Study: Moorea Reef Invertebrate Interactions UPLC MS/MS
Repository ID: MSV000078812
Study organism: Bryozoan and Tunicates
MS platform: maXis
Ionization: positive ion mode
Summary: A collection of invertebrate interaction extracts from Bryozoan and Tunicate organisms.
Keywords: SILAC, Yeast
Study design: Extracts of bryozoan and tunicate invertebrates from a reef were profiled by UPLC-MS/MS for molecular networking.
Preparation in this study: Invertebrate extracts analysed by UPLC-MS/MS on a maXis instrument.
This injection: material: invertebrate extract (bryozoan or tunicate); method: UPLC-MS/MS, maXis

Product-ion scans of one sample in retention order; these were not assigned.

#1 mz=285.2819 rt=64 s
strong (>30%): 232.9595 234.9503 198.9382 168.9297 120.9781 206.8964 216.9369 262.9529 179.0130 134.9401 140.9857 169.9109 191.9426 207.8932

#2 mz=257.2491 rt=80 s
strong (>30%): 165.9001 194.9111 219.9268 237.9382 183.9352 101.9661 181.9901 234.9451 172.9790 105.9139 176.0004 200.9297 199.8598 236.9373

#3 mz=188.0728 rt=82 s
strong (>30%): 140.9693 158.9758 118.0658 159.9805 134.9471 116.0567 176.9765 106.9561
medium (5-30%): 116.9261 168.9608 174.9700 142.0695 122.9508 143.0693

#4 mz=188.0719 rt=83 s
strong (>30%): 122.9558 182.9921 181.1349 111.0425 89.0362 158.9760 133.0683 118.0672 140.9659 143.0717 156.9667 138.9691 174.9740 117.9608

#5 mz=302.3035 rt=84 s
strong (>30%): 263.8999 248.9393 207.9794 282.9081 209.8653 227.8875 228.8764 266.9546 130.9978 259.8819 252.8948 226.9337 268.8916 107.0878

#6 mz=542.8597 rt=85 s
strong (>30%): 187.9953 381.3482 217.0748 438.8087 280.0584 431.8370 115.0370 369.7851 323.8540 429.8609 436.3705 313.3882 369.3604 372.8819

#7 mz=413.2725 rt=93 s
strong (>30%): 370.8857 198.9215 338.9736 341.8764 311.9882 166.0930 331.2104 145.1465 394.9133 142.9575 341.2303 302.8848 240.9009 274.8899

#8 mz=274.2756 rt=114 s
strong (>30%): 152.9501 194.9219 234.9524 156.0775 235.9991 216.9429 224.8919 168.9169 235.9573 130.9749 230.9241 198.9335 254.9326 260.8800

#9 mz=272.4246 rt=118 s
strong (>30%): 244.9342 251.9249 140.0029 240.9290 268.9474 258.9148 102.0946 157.0957 226.9250 128.9852 243.9391 234.9709 254.9281 184.9670

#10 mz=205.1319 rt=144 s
strong (>30%): 156.9755 155.9785 196.9155 133.9779 149.9885 114.9944 178.9495 200.9439 97.9889 168.9223 174.9874 157.9245 184.9698 83.0070

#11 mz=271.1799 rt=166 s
strong (>30%): 134.9426 124.0426 232.9218 214.9235 234.9342 242.9212 163.0366 230.9261 199.0648 220.9397 228.0890 253.1576 138.0517 211.0976

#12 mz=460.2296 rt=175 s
strong (>30%): 120.0800 414.2556 191.1147 416.7122 121.0811 242.2830 235.0165 237.1343
medium (5-30%): 185.0644 422.2278 425.3602 294.1752 173.1333 323.2746

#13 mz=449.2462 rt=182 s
strong (>30%): 203.0994 264.8953 268.1521 447.2698 279.0909 338.8894 159.0964 351.8858 360.3835 226.1218 355.1543 264.0833 166.0650 359.8891

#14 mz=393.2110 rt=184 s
strong (>30%): 393.2100
medium (5-30%): 166.0908 260.8870 189.0278 276.1516 149.0296 305.1654 241.9243 230.0820 218.0227 244.1289 355.1658 99.0530 354.8860

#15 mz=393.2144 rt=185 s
strong (>30%): 316.9869 71.9953 286.1227 220.0775 244.1693 202.0224 135.8639 334.8454 377.7608 170.0669 267.0965 127.0490 168.0678 233.0877

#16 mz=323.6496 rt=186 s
strong (>30%): 285.2788 224.9103 296.9213 129.1018 236.9019 240.0378 207.0973 272.9122 281.8926 308.3739 110.0703 228.1343 251.0893 279.0845

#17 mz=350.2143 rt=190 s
strong (>30%): 222.9369 282.8884 252.9109 129.0985 185.0104 281.8490 285.1208 330.9115 254.1999 300.1519 253.0849 339.1463 244.1691 249.1828

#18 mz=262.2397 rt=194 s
strong (>30%): 234.9506 200.1975 133.9856 236.9429 218.9371 182.9819 107.0839 193.9461 110.0745 154.9320 223.0796 115.9691 200.9234 100.9624

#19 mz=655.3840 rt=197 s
strong (>30%): 325.1817 218.1165 212.8641 471.8181 625.9341 314.1705 601.3300 453.2374 542.3046 607.2117 260.1901 385.1839 556.1740 213.1021

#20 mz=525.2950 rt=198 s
strong (>30%): 525.2899
medium (5-30%): 203.1011 425.0651 474.8278 363.2096 209.1027 433.9521 254.1206 127.0848 169.1291 417.8460 261.1374 415.3696 444.9719

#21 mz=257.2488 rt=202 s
strong (>30%): 234.9495 218.9357 200.9287 198.9189 216.9326 201.9262 59.9038 124.9748 133.9809 196.9378 179.9966 230.2026 236.9446
medium (5-30%): 239.0987

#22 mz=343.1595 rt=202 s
strong (>30%): 326.1305 313.1184 230.0398 111.0721 155.0954 136.0795 299.1188 214.0091 331.3894 332.3931 329.8958
medium (5-30%): 175.1124 281.2117 314.1210

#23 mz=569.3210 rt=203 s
strong (>30%): 569.3143
medium (5-30%): 440.7072 361.1847 436.3297 458.3673 202.0902 294.1756 395.3569 442.9108 304.2245 567.6216 320.8727 414.3490 242.1223

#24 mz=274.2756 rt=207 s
strong (>30%): 198.9310 274.2791 234.9514 230.9229 248.9366 116.9328 216.9433 137.0441 250.9852 194.9445 202.9451 97.9358 130.0595 209.9492

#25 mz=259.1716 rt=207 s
strong (>30%): 130.0678 234.9396 203.2200 175.9451 201.9178 216.9375 94.0657 112.1121 129.1041 221.0167 180.9476
medium (5-30%): 157.0360 175.1176 68.8807

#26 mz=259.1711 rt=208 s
strong (>30%): 200.2014 127.0961 234.9367 257.1409 130.0615 143.9989 198.9251 133.0961 202.0394 183.0436 200.2341 226.9372 130.0658 198.1876

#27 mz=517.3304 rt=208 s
strong (>30%): 286.1903 408.1176 309.1218 399.3614 400.8653 422.2979 187.0886 303.2229 424.8564 287.1834 217.1104 408.3547 387.9022 434.5286

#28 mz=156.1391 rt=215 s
strong (>30%): 116.9291 133.9764 126.9683 142.9824 125.9908 153.9482 117.1458 124.9704 135.9728 113.9645 139.9488 118.9307 138.9459 137.8369

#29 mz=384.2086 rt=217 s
strong (>30%): 338.8536 322.1853 241.1269 305.0023 331.2158 359.2332 205.1384 363.8623 382.2545 381.3412 272.1669 365.1154 285.1143 322.2460

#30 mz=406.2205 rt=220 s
strong (>30%): 406.2194
medium (5-30%): 155.0905 114.0558 404.2131 223.1805 320.8798 191.1008 212.0843 232.9297 380.1224 319.1079 280.8782 335.3513 348.3913

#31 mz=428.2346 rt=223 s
strong (>30%): 428.2292
medium (5-30%): 364.9170 390.3732 426.4148 281.8987 280.2614 199.1797 116.0696 340.1832 409.2305 168.0753 279.8986 355.4201 337.3096

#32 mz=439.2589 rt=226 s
strong (>30%): 437.1884 378.8740 410.1768 405.8459 421.2108 271.0880 322.8957 155.0606 416.8585 180.1193 129.0971 405.2251 323.3927 177.1050

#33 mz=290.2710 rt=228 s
strong (>30%): 198.9274 195.9148 226.9011 235.9170 288.2966 228.8948 268.8757 97.0010 175.8975 224.2127 225.9404 244.9063 254.2443 45.9902

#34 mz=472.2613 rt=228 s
strong (>30%): 472.2563 409.0218 364.3439 438.1303 160.9482 352.9090 394.8586 395.3765 431.2260 303.1430 452.0189 412.8764 266.8054 292.8941

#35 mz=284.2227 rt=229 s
strong (>30%): 284.2244 225.0441 261.9348 191.0674 149.0106 112.9876 260.9154 200.9238 105.0701 205.0098 227.9629 145.0004 128.1721 169.0979

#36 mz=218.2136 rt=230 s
strong (>30%): 170.9704 192.9636 196.9515 101.9519 174.9805 134.9540 163.9723 136.0885 114.9516 188.9208 200.2027 152.9537 176.9778 128.9750

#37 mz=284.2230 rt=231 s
strong (>30%): 269.9198 226.9246 234.9512 196.9598 213.1627 196.8844 242.9240 195.9172 176.9195 222.9174 199.0392 129.0676 134.9401 181.0438

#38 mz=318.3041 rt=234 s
strong (>30%): 256.2649
medium (5-30%): 318.3003 249.9400 173.0994 241.9675 114.0557 256.2944 100.1088 272.8922 214.9528 199.9301 230.9274 132.0083 210.2201

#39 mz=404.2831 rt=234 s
strong (>30%): 164.1432 162.1279 120.0816 404.2831 320.8262 356.3060 321.0507 108.9567 152.1446 114.0897 128.1318 327.2205 258.1952 276.1933

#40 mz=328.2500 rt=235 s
strong (>30%): 228.8975 278.9411 263.8860 265.9091 299.1905 217.9636 233.9443 306.8907 242.9241 216.9195 231.1811 184.1643 138.9574 251.0667

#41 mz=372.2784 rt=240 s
strong (>30%): 295.1928 251.0702 232.9387 141.0214 224.1293 329.8883 261.8482 302.9179 290.8994 319.8722 197.0467 352.8566 195.0222 230.9335

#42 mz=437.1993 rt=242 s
strong (>30%): 395.2016 175.0570 330.8934 274.0668 380.8556 207.0742 294.8786 235.2088 368.8948 427.7758 233.2090 324.9076 251.1742 330.3835

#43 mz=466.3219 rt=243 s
strong (>30%): 337.2508 412.2844 158.0793 251.9152 312.8602 293.8784 189.1302 155.1051 299.9051 319.2345 176.1506 256.1791 290.9025 317.8545

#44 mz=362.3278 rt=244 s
strong (>30%): 300.2888 301.2928
medium (5-30%): 239.9789 248.9565 329.8892 329.1695 297.0750 212.2347 170.9679 214.9270 230.2205 350.8565 248.9314 344.3117

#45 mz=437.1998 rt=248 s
strong (>30%): 196.1070 305.1584 330.9115 332.8936 296.2224 333.3583 318.9125 375.9343 220.1570 434.2381 343.8473 311.1637 366.8730 303.1153

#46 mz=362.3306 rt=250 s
strong (>30%): 300.2905 256.2609 133.0662 230.1091 279.8791 289.8522 274.9299 282.8015 168.8603 212.2320 246.1436 121.0330 146.1164 222.9310

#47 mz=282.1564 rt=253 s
strong (>30%): 214.1806 226.2154 224.8951 251.8996 180.0819 270.9110 121.1008 217.1687 244.9341 151.0987 184.0727 213.1020 238.9233 220.9514

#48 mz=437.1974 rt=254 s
strong (>30%): 437.1941 294.2472 302.8938 288.8880 130.0504 253.9115 416.3676 174.9150 270.2146 310.9568 431.4905 145.0941 239.0189 394.8468

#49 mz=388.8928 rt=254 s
strong (>30%): 374.9306 197.9701 303.8498 372.9412 301.8594 364.3555 350.8607 328.8850 242.0511 222.9399 387.2324 155.0186 278.8806 178.0036

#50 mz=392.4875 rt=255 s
strong (>30%): 231.0150 230.0162 232.0144
medium (5-30%): 323.9423 325.9339 321.9379 278.8810 276.8788 375.9308 390.3642 374.9286 195.9797 280.9179 300.9271

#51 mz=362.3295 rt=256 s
strong (>30%): 300.2902 318.1313
medium (5-30%): 134.9460 316.8554 269.9397 282.8854 288.9079 196.8986 301.2920 212.2318 313.3812 289.8892 91.0519 212.9917

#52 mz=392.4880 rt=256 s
strong (>30%): 231.0178 232.0158 230.0159 323.9431 325.9392
medium (5-30%): 195.9811 392.4832 377.8978 387.9553 390.3526 332.8528 376.9250 238.9659 199.9690

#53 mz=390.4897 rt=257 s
strong (>30%): 230.0124 321.9398 231.1747 278.8813 319.6935 354.7450 338.9073 359.8580 232.9169 337.1228 291.8561 231.9465 322.9415 317.9072

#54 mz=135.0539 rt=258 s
strong (>30%): 121.0862 124.9746 112.9872

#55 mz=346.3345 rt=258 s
strong (>30%): 284.2936 244.1326 141.0424 230.1401 145.1010 276.9117 195.9117 203.1121 297.9119 127.0487 94.0616 270.9109 328.2678 174.0783

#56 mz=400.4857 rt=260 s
strong (>30%): 231.0138 232.0158 322.9563 196.9795 271.1141 375.1437 239.0118 238.0123 263.1499 338.9372 267.9174 383.1682 338.8969 354.8580

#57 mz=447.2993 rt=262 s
strong (>30%): 248.1039 309.2684 213.1602 318.8698 359.8740 239.0956 155.1151 362.0165 445.3369 332.8535 382.0986 273.0992 341.8658 440.7527

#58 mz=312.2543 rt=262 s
strong (>30%): 294.9161 276.9041 258.8902 277.9114 222.8774 261.0988 250.9126 286.8991 156.8839 215.0869 286.7856 240.9382 252.9045 222.9101

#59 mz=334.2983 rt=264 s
strong (>30%): 272.2550 242.2644
medium (5-30%): 102.0906 127.0511 135.1159 253.0942 240.9351 216.0856 269.0973 143.9940 258.0609 201.8724 234.9464 149.0156

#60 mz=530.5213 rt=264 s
strong (>30%): 437.1943 392.1872 458.6948 399.8777 409.2187 528.2626 470.1519 492.3242 437.7887 527.2391 460.8101 339.1790 380.0794 481.0695

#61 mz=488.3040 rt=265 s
strong (>30%): 470.2869 413.2623 368.8808 172.0722 428.8584 256.7332 486.2919 339.1641 455.2249 357.8540 408.7236 129.1354 388.8420 393.6811

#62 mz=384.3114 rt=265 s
strong (>30%): 384.3092 288.9010 247.9438 336.9078 331.2147 282.8857 239.2552 269.0547 312.8495 197.1274 129.0993 136.9367 252.8979 246.8583

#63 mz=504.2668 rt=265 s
strong (>30%): 504.2601 351.3968
medium (5-30%): 339.9631 397.3954 400.0723 417.8210 456.8220 268.2267 222.9632 428.8440 326.0302 401.9164 425.9917 466.2308

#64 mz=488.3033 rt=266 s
strong (>30%): 488.2963
medium (5-30%): 413.2621 410.8375 369.8768 414.2692 471.2947 137.0462 425.8400 447.8542 412.2860 470.2927 486.3095 378.9710 450.0077

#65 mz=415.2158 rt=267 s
strong (>30%): 119.0864 320.8828 308.9079 329.1009 211.9913 135.0788 291.1705 129.0677 395.2020 368.8781 316.3740 301.9041 413.3529 142.1691

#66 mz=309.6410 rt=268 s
strong (>30%): 248.9378 294.9161 250.9124 276.9053 164.0667 290.8992 264.1543 195.0609 239.1754 247.1053 248.1977 260.9123 117.9997 285.1944

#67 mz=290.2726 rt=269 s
strong (>30%): 228.2311 102.0934 242.2451 290.2686 185.2104 223.1624
medium (5-30%): 117.0703 183.1051 226.2482 163.0796 203.9859 229.2307 269.9164 277.0410

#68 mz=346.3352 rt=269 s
strong (>30%): 284.2913
medium (5-30%): 316.3103 200.1453 299.8997 254.2155 290.9025 322.1307 328.3132 280.1017 202.9561 241.9456 296.9037 102.0901 110.0701

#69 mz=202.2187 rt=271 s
strong (>30%): 158.9720 116.9299 167.9694 93.0497 112.9304 152.9549 115.9838 140.9575 97.8784 123.0807 198.9438 124.9456 174.9832 160.9075

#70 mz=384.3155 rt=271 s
strong (>30%): 384.3130 175.0172 305.8808 320.3769 143.1144 312.9444 142.0220 184.0427 331.2023 128.0663 176.1109 342.1999 123.1138 322.8773

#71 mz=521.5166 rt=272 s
strong (>30%): 498.4936 418.2401 377.2114 507.6896 508.5056 298.9739 297.9602 446.8742 450.8268 519.2285 411.1037 314.2444 113.0637 275.0517

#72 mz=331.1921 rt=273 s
strong (>30%): 272.2621 228.2302 259.9173 285.9372 132.0996 176.1243 222.1029 240.1823 256.1728 194.1425 221.1613 254.8787 56.0814 102.0926

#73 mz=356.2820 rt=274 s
strong (>30%): 356.2835 212.9240 242.9119 219.9090 140.0640 230.9364 121.0679 161.0894 267.9207 275.9006 313.2334 263.0919 224.2393 257.0586

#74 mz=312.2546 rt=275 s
strong (>30%): 294.9166 214.9270 258.8989 224.9009 257.0863 129.1400 242.9272 197.0437 254.8723 286.9301 144.0583 260.9315 214.9846 158.0743

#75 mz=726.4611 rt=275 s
strong (>30%): 312.2470 600.8565 597.4826
medium (5-30%): 520.7283 576.2300 342.1708 514.8988 547.7811 603.9515 420.1540 225.1127 457.3154 709.2056 627.7312

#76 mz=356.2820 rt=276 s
strong (>30%): 356.2767
medium (5-30%): 354.3335 232.9354 184.1020 215.1858 269.9167 291.2418 214.9292 219.1221 131.0865 293.8715 107.0858 226.1075 306.8941

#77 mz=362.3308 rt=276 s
strong (>30%): 300.2882 362.3317 256.2632
medium (5-30%): 301.2902 146.1153 270.2762 341.2368 238.0661 320.9059 144.0559 225.1216 254.1457 106.0899 270.8750

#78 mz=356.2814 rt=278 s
strong (>30%): 282.8712 314.2688 297.1023 306.8905 344.1418 211.9941 318.9332 175.1462 212.9218 161.9740 226.1792 223.9562 227.0984 171.0770

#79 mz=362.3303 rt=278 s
strong (>30%): 300.2903 256.2624 132.0994 362.3291 301.2933
medium (5-30%): 238.2524 146.1141 301.2546 331.2439 278.2936 251.1391 297.0783 147.1228 273.1974

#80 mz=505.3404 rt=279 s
strong (>30%): 352.8675 251.2370 437.1895 302.1358 353.2599 253.9872 256.2587 335.0050 374.8471 206.1220 432.2381 258.1758 451.1646 430.8333

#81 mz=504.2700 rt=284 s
strong (>30%): 486.2546 502.2278
medium (5-30%): 239.1753 389.2461 184.0968 335.1250 290.8074 377.1572 489.3142 382.0826 484.2896 327.1337 346.9666 321.2142

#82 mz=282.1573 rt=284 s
strong (>30%): 278.1046 279.1338 188.1131 226.1284 185.0859 134.9656 93.0714 226.1584 181.1724 183.0647 266.3212 135.1181 169.0539 211.1061

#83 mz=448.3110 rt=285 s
strong (>30%): 319.2453 213.1641 338.2571 227.1400 209.1266 412.2808 293.2202 185.1293 237.1618 337.2501 227.1778 107.0879 159.1147 277.1403

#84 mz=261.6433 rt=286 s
strong (>30%): 218.9339 244.9373 216.1022 256.0870 238.9418 104.0756 148.8846 244.1344 235.1318 196.9087 183.9891 218.9780 174.9833 183.0649

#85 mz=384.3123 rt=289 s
strong (>30%): 384.3089
medium (5-30%): 249.1169 298.9329 373.7469 194.0374 239.2556 237.1038 288.9048 291.9010 338.3007 81.0937 290.8858 234.9526 260.1228

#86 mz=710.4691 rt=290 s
strong (>30%): 437.1935 438.1953
medium (5-30%): 569.7747 431.9697 439.1976 588.7352 598.4025 436.7907 438.2322 476.4262 559.8059 532.7616 437.2565 471.1704

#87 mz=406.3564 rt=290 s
strong (>30%): 300.2878 344.3146 296.2542 132.1020 301.2909 210.1307 267.9111 201.0821 232.0986 357.1851 271.0914 394.8506 404.4129 146.1164

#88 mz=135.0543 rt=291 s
strong (>30%): 116.9306 121.0942 98.4619
medium (5-30%): 117.5314

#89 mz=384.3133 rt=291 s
strong (>30%): 132.0768 175.0175 227.1437 263.0436 312.8781 317.9186 340.3669 238.2413 280.1418 354.9219 171.0720 299.8930 356.1445 236.8986

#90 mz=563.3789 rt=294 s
strong (>30%): 563.3751 184.0767
medium (5-30%): 285.1208 203.1178 466.7729 479.1566 125.0971 355.7581 121.1031 374.0509 258.1090 535.8282 308.0839 264.1384

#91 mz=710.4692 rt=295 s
strong (>30%): 437.1938
medium (5-30%): 438.1946 186.1049 227.1708 93.0883 325.8044 439.2058 324.2912 419.6898 455.1910 125.0926 676.2809 321.2574 676.1826
